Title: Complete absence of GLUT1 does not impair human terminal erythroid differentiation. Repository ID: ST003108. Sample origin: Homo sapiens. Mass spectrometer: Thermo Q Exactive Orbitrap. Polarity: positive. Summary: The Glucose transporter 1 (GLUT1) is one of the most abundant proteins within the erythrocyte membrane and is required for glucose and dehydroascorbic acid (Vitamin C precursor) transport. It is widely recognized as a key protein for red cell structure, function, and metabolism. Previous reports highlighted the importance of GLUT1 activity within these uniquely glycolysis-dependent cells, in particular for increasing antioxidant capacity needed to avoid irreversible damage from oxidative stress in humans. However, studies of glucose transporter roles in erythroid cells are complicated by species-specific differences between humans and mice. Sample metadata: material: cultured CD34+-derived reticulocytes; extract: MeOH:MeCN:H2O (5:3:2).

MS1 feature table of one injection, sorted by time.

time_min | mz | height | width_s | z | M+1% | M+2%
3.69 | 159.117 | 7.5e3 | 3 | - | - | -
3.69 | 212.136 | 6.7e3 | 3 | - | - | -
3.70 | 385.346 | 2.3e5 | 4 | 1 | 29 | -
3.70 | 426.372 | 2.4e4 | 4 | 1 | 27 | -
3.70 | 809.664 | 1.1e4 | 3 | - | - | -
3.70 | 133.101 | 1.0e4 | 3 | - | - | -
3.70 | 744.545 | 8.6e3 | 25 | - | - | -
3.70 | 102.075 | 7.0e3 | 3 | - | - | -
3.70 | 908.774 | 6.8e3 | 3 | - | - | -
3.71 | 467.101 | 1.8e5 | 4 | 1 | 37 | 25
3.71 | 445.119 | 6.4e4 | 4 | 1 | 41 | 25
3.71 | 483.075 | 2.4e4 | 3 | 1 | 42 | -
3.71 | 476.328 | 1.5e4 | 2 | - | - | -
3.71 | 479.372 | 1.2e4 | 2 | - | - | -
3.71 | 501.354 | 9.6e3 | 2 | - | - | -
3.71 | 462.146 | 1.7e5 | 4 | 1 | 36 | 20
3.71 | 415.174 | 2.9e4 | 3 | - | - | -
3.71 | 519.365 | 9.7e3 | 3 | - | - | -
3.71 | 459.301 | 9.4e3 | 2 | - | - | -
3.71 | 157.083 | 9.1e3 | 31 | - | - | -
3.71 | 146.154 | 7.3e3 | 3 | - | - | -
3.71 | 118.065 | 6.8e3 | 3 | - | - | -
3.72 | 934.638 | 3.1e5 | 3 | 1 | 59 | 20
3.72 | 962.669 | 4.8e4 | 3 | 1 | 68 | 25
3.72 | 163.111 | 1.2e4 | 2 | - | - | -
3.72 | 471.237 | 1.0e4 | 2 | - | - | -
3.72 | 681.492 | 9.6e3 | 2 | - | - | -
3.72 | 144.138 | 7.8e3 | 2 | - | - | -
3.73 | 121.966 | 2.9e5 | 3 | - | - | -
3.73 | 74.097 | 2.9e5 | 22 | 1 | 5 | -
3.73 | 103.956 | 2.7e5 | 2 | - | - | -
3.73 | 184.889 | 1.8e5 | 2 | - | - | -
3.73 | 101.071 | 1.7e5 | 30 | - | - | -
3.73 | 330.203 | 1.4e5 | 3 | 1 | 17 | -
3.73 | 130.159 | 1.3e5 | 3 | - | - | -
3.73 | 105.954 | 1.3e5 | 2 | - | - | -
3.73 | 82.946 | 1.1e5 | 33 | - | - | -
3.73 | 289.176 | 1.1e5 | 2 | 1 | 18 | -
3.73 | 171.185 | 1.0e5 | 3 | - | - | -
3.73 | 162.907 | 9.6e4 | 3 | - | - | -
3.73 | 88.113 | 9.6e4 | 3 | - | - | -
3.73 | 107.967 | 9.0e4 | 2 | - | - | -
3.73 | 112.112 | 8.2e4 | 3 | - | - | -
3.73 | 116.144 | 6.8e4 | 2 | - | - | -
3.73 | 178.122 | 5.4e4 | 2 | - | - | -
3.73 | 115.123 | 5.2e4 | 3 | - | - | -
3.73 | 122.097 | 5.0e4 | 4 | - | - | -
3.73 | 243.941 | 4.8e4 | 2 | - | - | -
3.73 | 118.123 | 4.5e4 | 4 | - | - | -
3.73 | 190.902 | 4.3e4 | 3 | - | - | -
3.73 | 258.146 | 4.0e4 | 3 | - | - | -
3.73 | 204.098 | 3.9e4 | 3 | - | - | -
3.73 | 148.935 | 3.7e4 | 2 | - | - | -
3.73 | 242.847 | 3.3e4 | 2 | - | - | -
3.73 | 141.066 | 3.2e4 | 12 | - | - | -
3.73 | 180.102 | 2.9e4 | 4 | - | - | -
3.73 | 172.094 | 2.6e4 | 2 | - | - | -
3.73 | 155.154 | 2.4e4 | 2 | - | - | -
3.73 | 116.107 | 2.4e4 | 3 | - | - | -
3.73 | 225.134 | 2.3e4 | 2 | - | - | -
3.73 | 141.102 | 2.3e4 | 34 | - | - | -
3.73 | 116.082 | 2.0e4 | 3 | - | - | -
3.73 | 276.119 | 1.8e4 | 22 | - | - | -
3.73 | 270.977 | 1.7e4 | 2 | - | - | -
3.73 | 318.167 | 1.6e4 | 4 | - | - | -
3.73 | 141.138 | 1.5e4 | 2 | - | - | -
3.73 | 760.488 | 1.4e4 | 27 | - | - | -
3.73 | 315.167 | 1.3e4 | 3 | - | - | -
3.73 | 150.932 | 1.3e4 | 2 | - | - | -
3.73 | 199.094 | 1.2e4 | 34 | - | - | -
3.73 | 150.112 | 1.2e4 | 2 | - | - | -
3.74 | 955.568 | 3.0e5 | 3 | 1 | 55 | 22
3.74 | 173.201 | 2.4e5 | 2 | - | - | -
3.74 | 131.962 | 2.2e5 | 2 | - | - | -
3.74 | 312.192 | 2.1e5 | 2 | - | - | -
3.74 | 189.113 | 2.0e5 | 2 | - | - | -
3.74 | 353.219 | 1.8e5 | 2 | - | - | -
3.74 | 128.143 | 1.7e5 | 2 | - | - | -
3.74 | 362.925 | 1.6e5 | 1 | - | - | -
3.74 | 184.058 | 1.6e5 | 39 | 1 | 8 | -
3.74 | 242.925 | 1.5e5 | 2 | - | - | -
3.74 | 430.913 | 1.4e5 | 1 | - | - | -
3.74 | 206.140 | 1.4e5 | 2 | - | - | -
3.74 | 133.960 | 1.1e5 | 2 | - | - | -
3.74 | 288.192 | 9.7e4 | 2 | - | - | -
3.74 | 194.117 | 9.2e4 | 2 | - | - | -
3.74 | 352.897 | 8.1e4 | 2 | - | - | -
3.74 | 294.938 | 8.0e4 | 1 | - | - | -
3.74 | 252.876 | 7.9e4 | 2 | - | - | -
3.74 | 271.166 | 7.8e4 | 2 | - | - | -
3.74 | 207.124 | 7.5e4 | 2 | - | - | -
3.74 | 420.884 | 7.4e4 | 2 | - | - | -
3.74 | 166.097 | 7.2e4 | 3 | - | - | -
3.74 | 150.128 | 7.1e4 | 3 | - | - | -
3.74 | 232.896 | 6.6e4 | 1 | - | - | -
3.74 | 498.900 | 6.5e4 | 1 | - | - | -
3.74 | 148.087 | 5.8e4 | 2 | - | - | -
3.74 | 125.071 | 5.8e4 | 3 | - | - | -
3.74 | 206.894 | 5.4e4 | 3 | - | - | -
3.74 | 248.163 | 5.3e4 | 3 | - | - | -
3.74 | 702.212 | 5.0e4 | 3 | 1 | 62 | 48
3.74 | 106.951 | 5.0e4 | 1 | - | - | -
3.74 | 320.863 | 4.3e4 | 2 | - | - | -
3.74 | 850.553 | 4.3e4 | 3 | - | - | -
3.74 | 174.938 | 4.2e4 | 1 | - | - | -
3.74 | 96.922 | 3.9e4 | 2 | - | - | -
3.74 | 295.166 | 3.8e4 | 1 | - | - | -
3.74 | 201.232 | 3.8e4 | 1 | - | - | -
3.74 | 208.891 | 3.3e4 | 3 | - | - | -
3.74 | 488.871 | 3.3e4 | 1 | - | - | -
3.74 | 135.003 | 3.2e4 | 12 | - | - | -
3.74 | 182.190 | 3.1e4 | 2 | - | - | -
3.74 | 86.097 | 2.6e4 | 3 | - | - | -
3.74 | 136.112 | 2.6e4 | 2 | - | - | -
3.74 | 422.881 | 2.5e4 | 1 | - | - | -
3.74 | 194.154 | 2.4e4 | 3 | - | - | -
3.74 | 410.855 | 2.4e4 | 2 | - | - | -
3.74 | 148.097 | 2.4e4 | 3 | - | - | -
3.74 | 354.894 | 2.4e4 | 2 | - | - | -
3.74 | 185.889 | 2.1e4 | 2 | - | - | -
3.74 | 129.102 | 2.1e4 | 2 | - | - | -
3.74 | 170.154 | 1.9e4 | 2 | - | - | -
3.74 | 182.117 | 1.7e4 | 2 | - | - | -
3.74 | 254.139 | 1.7e4 | 1 | - | - | -
3.74 | 310.834 | 1.7e4 | 2 | - | - | -
3.74 | 84.081 | 1.7e4 | 2 | - | - | -
3.74 | 167.154 | 1.6e4 | 2 | - | - | -
3.74 | 707.167 | 1.6e4 | 2 | - | - | -
3.74 | 139.123 | 1.5e4 | 2 | - | - | -
3.74 | 342.868 | 1.4e4 | 2 | - | - | -
3.74 | 98.919 | 1.3e4 | 2 | - | - | -
3.74 | 176.143 | 1.2e4 | 3 | - | - | -
3.74 | 163.907 | 1.1e4 | 2 | - | - | -
3.74 | 204.123 | 1.1e4 | 3 | - | - | -
3.74 | 210.112 | 9.7e3 | 2 | - | - | -
3.74 | 824.536 | 8.8e3 | 6 | - | - | -
3.75 | 249.915 | 1.5e5 | 1 | - | - | -
3.75 | 115.574 | 1.3e5 | 5 | - | - | -
3.75 | 117.139 | 1.3e5 | 2 | - | - | -
3.75 | 277.910 | 7.4e4 | 1 | - | - | -
3.75 | 317.902 | 6.9e4 | 1 | - | - | -
3.75 | 222.112 | 6.2e4 | 3 | - | - | -
3.75 | 488.310 | 5.2e4 | 3 | - | - | -
3.75 | 72.082 | 3.5e4 | 2 | - | - | -
3.75 | 798.537 | 2.4e4 | 2 | - | - | -
3.75 | 267.185 | 2.2e4 | 3 | - | - | -
3.75 | 786.600 | 1.7e5 | 5 | - | - | -
3.75 | 812.613 | 3.1e4 | 2 | - | - | -
3.76 | 357.876 | 7.8e4 | 2 | - | - | -
3.76 | 94.547 | 3.0e5 | 3 | - | - | -
3.76 | 127.968 | 2.8e5 | 4 | - | - | -
3.76 | 211.010 | 2.8e5 | 3 | - | - | -
3.76 | 478.328 | 2.4e5 | 3 | - | - | -
3.76 | 173.067 | 2.2e5 | 2 | - | - | -
3.76 | 208.015 | 2.2e5 | 4 | - | - | -
3.76 | 228.007 | 2.2e5 | 3 | - | - | -
3.76 | 74.033 | 2.2e5 | 4 | - | - | -
3.76 | 466.329 | 2.0e5 | 4 | 1 | 28 | -
3.76 | 202.996 | 1.9e5 | 3 | - | - | -
3.76 | 204.020 | 1.4e5 | 2 | - | - | -
3.76 | 166.999 | 1.3e5 | 3 | - | - | -
3.76 | 169.046 | 1.3e5 | 2 | - | - | -
3.76 | 103.051 | 1.2e5 | 2 | - | - | -
3.76 | 354.931 | 1.1e5 | 6 | - | - | -
3.76 | 257.939 | 1.1e5 | 1 | - | - | -
3.76 | 255.938 | 1.1e5 | 5 | - | - | -
3.76 | 295.881 | 1.0e5 | 2 | - | - | -
3.76 | 114.980 | 9.9e4 | 2 | - | - | -
3.76 | 164.067 | 9.8e4 | 3 | - | - | -
3.76 | 83.038 | 9.5e4 | 6 | - | - | -
3.76 | 336.908 | 9.4e4 | 2 | - | - | -
3.76 | 184.018 | 7.8e4 | 2 | - | - | -
3.76 | 811.667 | 7.6e4 | 2 | - | - | -
3.76 | 94.544 | 7.5e4 | 1 | - | - | -
3.76 | 506.360 | 6.6e4 | 2 | - | - | -
3.76 | 316.850 | 6.2e4 | 2 | - | - | -
3.77 | 122.547 | 3.1e5 | 3 | - | - | -
3.77 | 215.983 | 2.5e5 | 4 | - | - | -
3.77 | 169.984 | 2.3e5 | 3 | - | - | -
3.77 | 166.988 | 2.1e5 | 2 | - | - | -
3.77 | 182.022 | 1.6e5 | 4 | - | - | -
3.77 | 118.967 | 1.6e5 | 11 | - | - | -
3.77 | 133.530 | 1.5e5 | 4 | - | - | -
3.77 | 82.014 | 1.2e5 | 5 | - | - | -
3.77 | 74.034 | 1.2e5 | 4 | - | - | -
3.77 | 734.568 | 1.2e5 | 6 | - | - | -
3.77 | 324.882 | 1.1e5 | 4 | - | - | -
3.77 | 273.916 | 1.1e5 | 1 | - | - | -
3.77 | 99.970 | 1.1e5 | 5 | - | - | -
3.77 | 315.929 | 1.0e5 | 3 | - | - | -
3.77 | 714.640 | 1.0e5 | 2 | - | - | -
3.77 | 735.571 | 9.4e4 | 3 | - | - | -
3.77 | 114.518 | 8.3e4 | 7 | - | - | -
3.77 | 142.980 | 8.3e4 | 3 | - | - | -
3.77 | 199.001 | 8.1e4 | 5 | - | - | -
3.77 | 380.209 | 8.0e4 | 3 | - | - | -
3.77 | 290.886 | 7.4e4 | 5 | - | - | -
3.77 | 128.019 | 7.2e4 | 2 | - | - | -
3.77 | 144.988 | 6.8e4 | 5 | - | - | -
3.77 | 204.991 | 6.1e4 | 2 | - | - | -
